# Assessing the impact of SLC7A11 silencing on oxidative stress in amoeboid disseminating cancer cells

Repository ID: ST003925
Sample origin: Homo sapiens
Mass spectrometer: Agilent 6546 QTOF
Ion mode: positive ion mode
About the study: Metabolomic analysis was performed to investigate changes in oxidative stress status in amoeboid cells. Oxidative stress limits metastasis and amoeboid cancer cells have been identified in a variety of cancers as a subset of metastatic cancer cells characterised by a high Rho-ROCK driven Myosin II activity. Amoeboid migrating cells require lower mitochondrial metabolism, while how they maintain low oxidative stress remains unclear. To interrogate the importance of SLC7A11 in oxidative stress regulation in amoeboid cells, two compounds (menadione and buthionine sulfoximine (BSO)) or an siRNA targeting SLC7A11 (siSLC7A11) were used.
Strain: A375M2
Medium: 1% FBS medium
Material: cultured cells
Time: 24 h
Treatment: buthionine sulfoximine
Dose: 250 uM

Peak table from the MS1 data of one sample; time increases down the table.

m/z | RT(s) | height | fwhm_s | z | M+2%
130.049 | 219 | 6.7e3 | 15 | - | -
148.060 | 219 | 6.5e3 | 10 | - | -
840.077 | 219 | 6.3e3 | 5 | 1 | -
744.080 | 219 | 6.2e3 | 4 | - | -
406.131 | 219 | 5.7e3 | 6 | - | -
109.050 | 219 | 5.3e3 | 9 | - | -
209.128 | 220 | 3.2e4 | 4 | 1 | -
545.977 | 220 | 3.1e4 | 8 | 1 | -
126.054 | 220 | 2.8e4 | 7 | 1 | -
152.056 | 220 | 2.8e4 | 7 | - | -
155.117 | 220 | 1.7e4 | 7 | - | -
130.086 | 220 | 1.4e4 | 5 | - | -
708.077 | 220 | 1.2e4 | 5 | 1 | -
862.057 | 220 | 1.2e4 | 6 | 1 | -
211.143 | 220 | 1.2e4 | 5 | - | -
361.181 | 220 | 1.2e4 | 6 | - | -
471.999 | 220 | 1.1e4 | 7 | - | -
169.133 | 220 | 1.1e4 | 7 | - | -
343.233 | 220 | 1.1e4 | 5 | 1 | -
465.983 | 220 | 1.1e4 | 6 | - | -
357.248 | 220 | 1.1e4 | 6 | - | -
195.112 | 220 | 9.4e3 | 5 | - | -
466.011 | 220 | 8.4e3 | 5 | - | -
100.075 | 220 | 7.3e3 | 8 | - | -
167.092 | 220 | 7.1e3 | 5 | - | -
102.055 | 220 | 6.8e3 | 14 | - | -
685.277 | 220 | 5.6e3 | 7 | - | -
199.107 | 220 | 5.3e3 | 4 | - | -
723.915 | 220 | 5.2e3 | 8 | - | -
110.070 | 220 | 5.1e3 | 6 | - | -
129.138 | 221 | 3.1e4 | 7 | 1 | -
369.248 | 221 | 2.7e4 | 6 | 1 | -
567.959 | 221 | 2.4e4 | 7 | 1 | -
313.222 | 221 | 2.3e4 | 7 | 1 | -
110.059 | 221 | 1.7e4 | 7 | - | -
586.029 | 221 | 1.6e4 | 7 | - | -
124.075 | 221 | 1.3e4 | 6 | - | -
228.169 | 221 | 8.9e3 | 6 | - | -
884.040 | 221 | 8.2e3 | 4 | - | -
294.142 | 221 | 7.6e3 | 6 | - | -
286.175 | 221 | 7.4e3 | 5 | - | -
113.070 | 221 | 6.2e3 | 6 | - | -
370.051 | 221 | 6.2e3 | 8 | - | -
303.237 | 221 | 5.5e3 | 5 | - | -
169.097 | 221 | 5.2e3 | 6 | - | -
561.943 | 222 | 1.6e4 | 7 | - | -
589.939 | 222 | 1.2e4 | 8 | - | -
743.892 | 222 | 7.9e3 | 11 | - | -
765.902 | 222 | 6.1e3 | 9 | - | -
759.884 | 222 | 5.7e3 | 7 | - | -
743.920 | 222 | 5.5e3 | 9 | - | -
611.921 | 222 | 5.5e3 | 6 | 3 | -
743.907 | 222 | 5.3e3 | 13 | - | -
583.925 | 223 | 1.3e4 | 9 | - | -
281.123 | 223 | 1.1e4 | 17 | 1 | -
150.077 | 223 | 1.0e4 | 9 | - | -
235.118 | 225 | 6.4e3 | 14 | - | -
137.070 | 226 | 2.3e4 | 15 | 1 | -
164.929 | 226 | 6.5e3 | 15 | - | -
242.916 | 227 | 2.7e4 | 68 | - | -
202.924 | 227 | 1.8e4 | 219 | - | -
280.091 | 227 | 9.7e3 | 21 | - | -
312.894 | 227 | 5.9e3 | 33 | - | -
120.953 | 227 | 5.2e3 | 14 | - | -
136.931 | 228 | 1.5e4 | 52 | - | -
264.898 | 229 | 1.1e4 | 37 | - | -
371.228 | 230 | 1.2e4 | 9 | 1 | -
392.901 | 230 | 5.6e3 | 11 | - | -
144.101 | 231 | 3.2e4 | 6 | 1 | -
150.054 | 231 | 2.5e4 | 8 | 1 | -
348.938 | 231 | 9.3e3 | 12 | - | -
428.285 | 231 | 8.9e3 | 7 | 1 | -
370.920 | 231 | 7.7e3 | 11 | - | -
145.049 | 232 | 3.0e4 | 6 | 1 | -
440.860 | 232 | 1.2e4 | 56 | - | -
122.060 | 232 | 7.8e3 | 5 | - | -
200.974 | 232 | 5.4e3 | 13 | - | -
214.927 | 233 | 9.9e3 | 13 | - | -
396.893 | 233 | 6.7e3 | 11 | - | -
462.843 | 234 | 7.8e3 | 40 | - | -
405.208 | 234 | 5.4e3 | 7 | - | -
224.906 | 235 | 9.2e3 | 38 | - | -
236.909 | 236 | 6.0e3 | 15 | - | -
272.171 | 237 | 5.2e3 | 12 | - | -
220.922 | 238 | 5.4e3 | 17 | - | -
196.916 | 239 | 7.2e3 | 17 | - | -
126.127 | 239 | 5.0e3 | 46 | - | -
456.826 | 242 | 1.1e4 | 85 | - | -
396.886 | 242 | 6.0e3 | 7 | - | -
566.842 | 242 | 5.1e3 | 11 | - | -
236.909 | 243 | 5.9e3 | 9 | - | -
258.881 | 244 | 1.0e4 | 47 | - | -
298.870 | 244 | 1.0e4 | 41 | - | -
218.889 | 245 | 1.1e4 | 56 | - | -
552.855 | 246 | 5.2e3 | 36 | - | -
214.927 | 250 | 1.1e4 | 8 | - | -
420.856 | 250 | 1.0e4 | 217 | - | -
228.923 | 250 | 6.4e3 | 38 | - | -
239.966 | 255 | 9.1e3 | 44 | - | -
654.769 | 255 | 6.5e3 | 31 | - | -
450.016 | 256 | 8.8e3 | 12 | - | -
236.909 | 257 | 6.1e3 | 30 | - | -
121.050 | 258 | 1.6e4 | 49 | - | -
136.061 | 258 | 1.4e4 | 29 | - | -
428.035 | 258 | 1.1e4 | 14 | - | -
594.840 | 259 | 5.7e3 | 70 | - | -
220.944 | 259 | 5.3e3 | 21 | - | -
230.890 | 260 | 1.1e4 | 212 | - | -
376.905 | 261 | 5.8e3 | 15 | - | -
246.934 | 263 | 2.2e4 | 38 | - | -
304.886 | 263 | 5.2e3 | 40 | - | -
117.931 | 264 | 7.1e3 | 38 | - | -
396.891 | 265 | 6.8e3 | 7 | - | -
398.874 | 266 | 1.3e4 | 218 | - | -
396.885 | 267 | 6.8e3 | 22 | - | -
282.892 | 267 | 5.0e3 | 13 | - | -
302.891 | 269 | 1.0e4 | 45 | - | -
110.008 | 269 | 5.7e3 | 26 | - | -
218.910 | 269 | 5.5e3 | 38 | - | -
214.927 | 270 | 1.4e4 | 26 | - | -
331.996 | 273 | 1.7e4 | 5 | - | -
360.939 | 273 | 9.7e3 | 8 | - | -
353.977 | 273 | 7.7e3 | 5 | - | -
184.975 | 273 | 5.3e3 | 5 | - | -
664.114 | 274 | 1.8e4 | 5 | 1 | -
258.144 | 274 | 1.5e4 | 5 | - | -
418.877 | 274 | 1.3e4 | 85 | - | -
396.896 | 274 | 1.3e4 | 30 | - | -
241.117 | 274 | 1.1e4 | 5 | - | -
382.920 | 274 | 1.0e4 | 7 | - | -
348.069 | 274 | 8.0e3 | 5 | - | -
340.270 | 274 | 5.9e3 | 10 | - | -
220.018 | 275 | 2.6e4 | 5 | - | -
411.947 | 275 | 2.3e4 | 5 | - | -
123.055 | 275 | 2.1e4 | 5 | - | -
134.044 | 275 | 2.1e4 | 4 | - | -
235.118 | 275 | 1.6e4 | 6 | - | -
128.985 | 275 | 1.6e4 | 6 | - | -
170.012 | 275 | 1.2e4 | 5 | - | -
242.000 | 275 | 1.2e4 | 6 | - | -
285.068 | 275 | 1.2e4 | 4 | - | -
433.929 | 275 | 1.1e4 | 5 | - | -
288.971 | 275 | 1.1e4 | 7 | 1 | -
109.991 | 275 | 1.1e4 | 5 | - | -
427.912 | 275 | 1.0e4 | 4 | - | -
375.976 | 275 | 9.4e3 | 5 | - | -
565.928 | 275 | 9.4e3 | 6 | - | -
113.008 | 275 | 9.3e3 | 5 | - | -
417.962 | 275 | 9.0e3 | 4 | - | -
373.084 | 275 | 9.0e3 | 4 | - | -
130.086 | 275 | 8.9e3 | 10 | - | -
214.010 | 275 | 8.6e3 | 5 | - | -
373.988 | 275 | 8.1e3 | 5 | - | -
255.057 | 275 | 7.7e3 | 4 | - | -
439.944 | 275 | 7.6e3 | 4 | - | -
587.909 | 275 | 7.4e3 | 5 | - | -
214.001 | 275 | 6.9e3 | 5 | - | -
609.891 | 275 | 6.9e3 | 5 | - | -
262.965 | 275 | 6.7e3 | 6 | - | -
176.055 | 275 | 6.6e3 | 5 | - | -
154.034 | 275 | 6.0e3 | 5 | - | -
116.034 | 275 | 5.9e3 | 5 | - | -
219.017 | 275 | 5.7e3 | 5 | - | -
269.110 | 275 | 5.6e3 | 5 | - | -
395.970 | 275 | 5.5e3 | 4 | - | -
686.093 | 275 | 5.4e3 | 4 | - | -
631.874 | 275 | 5.2e3 | 5 | - | -
255.133 | 276 | 3.3e4 | 6 | 1 | -
187.107 | 276 | 3.2e4 | 6 | 1 | -
304.949 | 276 | 2.5e4 | 7 | - | -
326.930 | 276 | 1.5e4 | 6 | - | -
453.317 | 276 | 1.4e4 | 11 | 1 | -
290.961 | 276 | 1.3e4 | 6 | - | -
100.990 | 276 | 1.1e4 | 5 | - | -
348.913 | 276 | 1.0e4 | 6 | - | -
112.050 | 276 | 8.9e3 | 5 | - | -
342.895 | 276 | 8.5e3 | 7 | - | -
273.175 | 276 | 6.6e3 | 9 | - | -
144.102 | 276 | 6.3e3 | 7 | - | -
145.049 | 276 | 5.5e3 | 5 | - | -
397.958 | 276 | 5.2e3 | 4 | - | -
226.154 | 277 | 3.0e4 | 7 | 1 | -
294.142 | 277 | 1.3e4 | 12 | 1 | -
127.086 | 277 | 8.6e3 | 6 | - | -
181.096 | 277 | 8.5e3 | 9 | - | -
143.081 | 277 | 5.2e3 | 9 | - | -
126.054 | 278 | 2.5e4 | 12 | - | -
610.806 | 278 | 9.8e3 | 206 | - | -
396.884 | 279 | 9.1e3 | 34 | 1 | -
412.861 | 280 | 2.9e4 | 212 | - | -
130.049 | 280 | 8.8e3 | 15 | - | -
110.975 | 281 | 2.9e4 | 14 | - | -
352.908 | 281 | 2.2e4 | 11 | - | -
368.875 | 281 | 1.7e4 | 12 | - | -
241.079 | 281 | 1.5e4 | 10 | - | -
270.975 | 281 | 1.4e4 | 7 | - | -
154.965 | 282 | 3.2e4 | 9 | 1 | -
102.054 | 282 | 2.8e4 | 11 | - | -
354.887 | 282 | 7.9e3 | 11 | - | -
105.000 | 282 | 7.4e3 | 10 | - | -
316.939 | 282 | 5.6e3 | 8 | - | -
172.039 | 282 | 5.5e3 | 9 | - | -
182.963 | 282 | 5.2e3 | 10 | - | -
314.950 | 283 | 1.1e4 | 11 | 1 | 23
363.968 | 283 | 8.6e3 | 9 | - | -
136.024 | 283 | 7.6e3 | 11 | - | -
240.921 | 283 | 5.5e3 | 17 | - | -
394.851 | 283 | 5.5e3 | 148 | - | -
594.820 | 283 | 5.1e3 | 15 | - | -
336.931 | 284 | 5.0e3 | 9 | - | -
271.212 | 285 | 2.9e4 | 15 | 1 | -
574.835 | 285 | 5.2e3 | 121 | - | -
922.006 | 288 | 1.3e4 | 96 | - | -
118.947 | 288 | 6.7e3 | 58 | - | -
434.844 | 290 | 1.6e4 | 216 | - | -
121.050 | 292 | 2.0e4 | 51 | 1 | -
226.897 | 292 | 5.6e3 | 29 | - | -
406.853 | 294 | 6.8e3 | 112 | - | -
626.771 | 294 | 6.1e3 | 39 | - | -
648.753 | 294 | 5.8e3 | 29 | - | -
102.943 | 295 | 6.5e3 | 76 | - | -
123.062 | 295 | 6.1e3 | 16 | - | -
278.906 | 296 | 1.2e4 | 155 | - | -
200.937 | 297 | 5.8e3 | 73 | - | -
102.925 | 298 | 3.0e4 | 159 | - | -
214.927 | 298 | 1.7e4 | 56 | - | -
410.817 | 298 | 7.1e3 | 77 | - | -
180.929 | 299 | 2.0e4 | 165 | - | -
314.878 | 300 | 5.8e3 | 24 | - | -
271.916 | 300 | 5.6e3 | 153 | - | -
510.826 | 300 | 5.6e3 | 88 | - | -
196.916 | 301 | 1.1e4 | 68 | - | -
109.942 | 301 | 5.3e3 | 29 | - | -
444.799 | 301 | 5.2e3 | 152 | - | -
236.909 | 302 | 6.2e3 | 30 | - | -
140.950 | 303 | 1.3e4 | 201 | - | -
118.927 | 305 | 7.1e3 | 211 | - | -
363.092 | 307 | 3.1e4 | 20 | - | -
341.109 | 308 | 1.7e4 | 21 | - | -
385.073 | 308 | 5.8e3 | 21 | - | -
252.072 | 310 | 1.2e4 | 23 | - | -
492.976 | 310 | 7.8e3 | 27 | - | -
510.829 | 310 | 5.0e3 | 10 | - | -
273.038 | 311 | 2.7e4 | 24 | - | -
640.942 | 311 | 8.6e3 | 22 | - | -
275.046 | 311 | 7.7e3 | 18 | - | -
296.035 | 311 | 6.2e3 | 21 | - | -
364.094 | 311 | 5.5e3 | 19 | 1 | -
152.037 | 312 | 2.8e4 | 22 | 1 | -
449.003 | 312 | 1.1e4 | 21 | 1 | -
502.926 | 312 | 6.8e3 | 20 | - | -
450.815 | 312 | 5.2e3 | 5 | - | -
253.065 | 312 | 5.1e3 | 25 | - | -
486.960 | 313 | 1.2e4 | 24 | 1 | -
274.053 | 313 | 1.1e4 | 25 | - | -
450.991 | 313 | 1.0e4 | 24 | - | -
470.994 | 313 | 7.5e3 | 26 | - | -
304.988 | 313 | 5.2e3 | 16 | - | -
662.918 | 313 | 5.1e3 | 21 | - | -
304.987 | 314 | 5.1e3 | 22 | - | -
274.040 | 315 | 8.0e3 | 21 | - | -
449.015 | 315 | 7.2e3 | 23 | - | -
465.981 | 316 | 6.5e3 | 22 | 1 | -
582.906 | 316 | 5.3e3 | 24 | - | -
289.027 | 317 | 1.1e4 | 11 | - | -
481.041 | 317 | 6.3e3 | 19 | - | -
275.035 | 317 | 5.8e3 | 22 | - | -
209.058 | 317 | 5.5e3 | 20 | - | -
212.879 | 318 | 6.6e3 | 95 | - | -
215.015 | 320 | 3.1e4 | 22 | 1 | -
406.944 | 320 | 1.8e4 | 25 | 1 | -
405.208 | 321 | 5.5e3 | 24 | - | -
236.997 | 322 | 6.3e3 | 16 | - | -
139.002 | 322 | 5.5e3 | 14 | - | -
428.924 | 323 | 7.4e3 | 24 | - | -
342.896 | 323 | 5.9e3 | 11 | - | -
304.948 | 324 | 8.6e3 | 13 | - | -
326.931 | 324 | 6.4e3 | 15 | - | -
662.923 | 324 | 5.4e3 | 17 | - | -
111.008 | 325 | 7.0e3 | 27 | - | -
214.154 | 327 | 5.8e3 | 70 | - | -
764.783 | 334 | 5.3e3 | 115 | - | -
283.224 | 335 | 5.5e3 | 30 | - | -
198.940 | 336 | 2.9e4 | 165 | - | -
352.934 | 336 | 1.0e4 | 41 | - | -
100.039 | 336 | 8.4e3 | 18 | - | -
127.063 | 337 | 1.1e4 | 5 | - | -
173.091 | 337 | 9.9e3 | 19 | - | -
239.034 | 338 | 1.2e4 | 17 | - | -
452.943 | 338 | 8.0e3 | 21 | - | -
113.078 | 338 | 7.8e3 | 20 | - | -
127.050 | 338 | 6.2e3 | 20 | - | -
458.960 | 338 | 5.7e3 | 17 | - | -
127.086 | 339 | 9.5e3 | 23 | - | -
401.008 | 339 | 8.9e3 | 19 | - | -
399.019 | 339 | 7.9e3 | 22 | 1 | -
156.093 | 339 | 7.1e3 | 23 | - | -
239.042 | 339 | 6.6e3 | 31 | - | -
414.850 | 339 | 5.3e3 | 10 | - | -
414.996 | 340 | 3.1e4 | 19 | 1 | -
604.791 | 340 | 8.8e3 | 165 | - | -
245.050 | 341 | 1.9e4 | 22 | 1 | -
436.977 | 341 | 1.1e4 | 26 | - | -
612.939 | 341 | 6.6e3 | 20 | - | -
377.049 | 341 | 5.8e3 | 19 | - | -
102.054 | 342 | 1.8e4 | 32 | - | -
566.844 | 342 | 1.7e4 | 156 | - | -
374.915 | 342 | 1.0e4 | 169 | - | -
257.056 | 342 | 5.5e3 | 21 | - | -
552.856 | 343 | 8.8e3 | 165 | - | -
374.903 | 344 | 2.0e4 | 190 | - | -
590.960 | 344 | 1.1e4 | 21 | - | -
198.037 | 344 | 9.9e3 | 12 | - | -
183.112 | 346 | 5.3e3 | 45 | - | -
340.270 | 348 | 5.0e3 | 52 | - | -
414.839 | 349 | 1.4e4 | 166 | - | -
187.107 | 349 | 7.1e3 | 13 | - | -
780.753 | 350 | 5.4e3 | 39 | - | -
281.123 | 352 | 5.1e3 | 12 | - | -
590.802 | 353 | 7.6e3 | 166 | - | -
376.892 | 355 | 2.4e4 | 202 | - | -
352.909 | 356 | 7.5e3 | 13 | - | -
150.058 | 357 | 1.4e4 | 13 | - | -
104.052 | 357 | 1.4e4 | 13 | - | -
574.837 | 357 | 5.2e3 | 59 | - | -
368.874 | 358 | 7.1e3 | 18 | - | -
327.982 | 358 | 6.8e3 | 20 | - | -
632.793 | 358 | 5.6e3 | 8 | - | -
519.922 | 358 | 5.2e3 | 21 | - | -
330.928 | 359 | 1.6e4 | 16 | - | -
110.975 | 359 | 1.1e4 | 32 | - | -
588.823 | 359 | 1.0e4 | 199 | - | -
154.965 | 359 | 7.1e3 | 12 | - | -
133.031 | 360 | 2.0e4 | 16 | - | -
152.031 | 363 | 1.7e4 | 14 | - | -
158.153 | 364 | 8.7e3 | 28 | - | -
296.916 | 364 | 5.8e3 | 162 | - | -
365.941 | 365 | 7.4e3 | 20 | - | -
343.960 | 366 | 2.0e4 | 21 | 1 | -
140.001 | 366 | 5.4e3 | 19 | - | -
252.865 | 368 | 6.6e3 | 45 | - | -
348.069 | 368 | 5.2e3 | 13 | - | -
204.122 | 369 | 3.0e4 | 15 | - | -
167.996 | 369 | 6.2e3 | 20 | - | -
215.102 | 373 | 7.2e3 | 28 | - | -
143.117 | 374 | 5.4e3 | 19 | - | -
237.084 | 376 | 8.8e3 | 18 | - | -
449.003 | 376 | 5.4e3 | 17 | 1 | -
295.032 | 377 | 2.9e4 | 16 | 1 | 9
290.019 | 377 | 7.0e3 | 10 | - | -
486.959 | 377 | 7.0e3 | 16 | - | -
251.079 | 377 | 6.7e3 | 17 | - | -
218.910 | 378 | 6.7e3 | 153 | - | -
464.979 | 379 | 1.8e4 | 15 | - | -
273.038 | 379 | 1.6e4 | 17 | - | -
152.037 | 379 | 1.3e4 | 19 | - | -
172.115 | 379 | 6.6e3 | 22 | - | -
129.102 | 381 | 1.4e4 | 25 | - | -
274.040 | 381 | 5.7e3 | 11 | - | -
116.941 | 384 | 2.4e4 | 165 | - | -
239.966 | 387 | 1.2e4 | 156 | - | -
302.891 | 388 | 1.3e4 | 156 | - | -
200.937 | 389 | 7.1e3 | 56 | - | -
150.054 | 389 | 6.6e3 | 18 | - | -
209.128 | 390 | 2.1e4 | 17 | 1 | -
196.916 | 390 | 1.1e4 | 20 | - | -
428.828 | 394 | 2.8e4 | 165 | - | -
380.867 | 395 | 5.5e3 | 82 | - | -
126.127 | 396 | 6.5e3 | 53 | - | -
106.065 | 397 | 6.1e3 | 33 | - | -
199.941 | 397 | 5.5e3 | 82 | - | -
510.826 | 398 | 6.6e3 | 68 | - | -
117.931 | 400 | 1.2e4 | 73 | - | -
282.892 | 400 | 6.4e3 | 74 | - | -
124.075 | 401 | 1.9e4 | 38 | 1 | -
152.078 | 402 | 1.3e4 | 38 | - | -
153.073 | 403 | 1.5e4 | 34 | - | -
245.050 | 403 | 1.1e4 | 18 | - | -
239.033 | 403 | 8.2e3 | 20 | - | -
135.063 | 403 | 5.3e3 | 38 | - | -
414.996 | 404 | 1.5e4 | 16 | 1 | -
127.058 | 405 | 1.3e4 | 15 | - | -
126.062 | 405 | 1.3e4 | 19 | - | -
436.977 | 405 | 6.8e3 | 22 | - | -
590.959 | 405 | 5.7e3 | 19 | - | -
102.054 | 406 | 8.1e3 | 18 | - | -
436.978 | 406 | 7.5e3 | 12 | - | -
127.062 | 406 | 6.0e3 | 15 | - | -
173.091 | 406 | 5.4e3 | 16 | - | -
214.927 | 407 | 1.7e4 | 93 | - | -
445.007 | 412 | 1.1e4 | 27 | 1 | -
167.081 | 412 | 6.4e3 | 28 | - | -
157.097 | 413 | 1.2e4 | 26 | 1 | -
328.270 | 415 | 9.6e3 | 83 | - | -
466.988 | 415 | 5.2e3 | 26 | - | -
128.070 | 416 | 1.4e4 | 32 | - | -
213.086 | 416 | 1.3e4 | 25 | 1 | -
196.916 | 416 | 1.0e4 | 27 | - | -
275.060 | 417 | 9.4e3 | 32 | 1 | -
450.810 | 417 | 8.9e3 | 79 | - | -
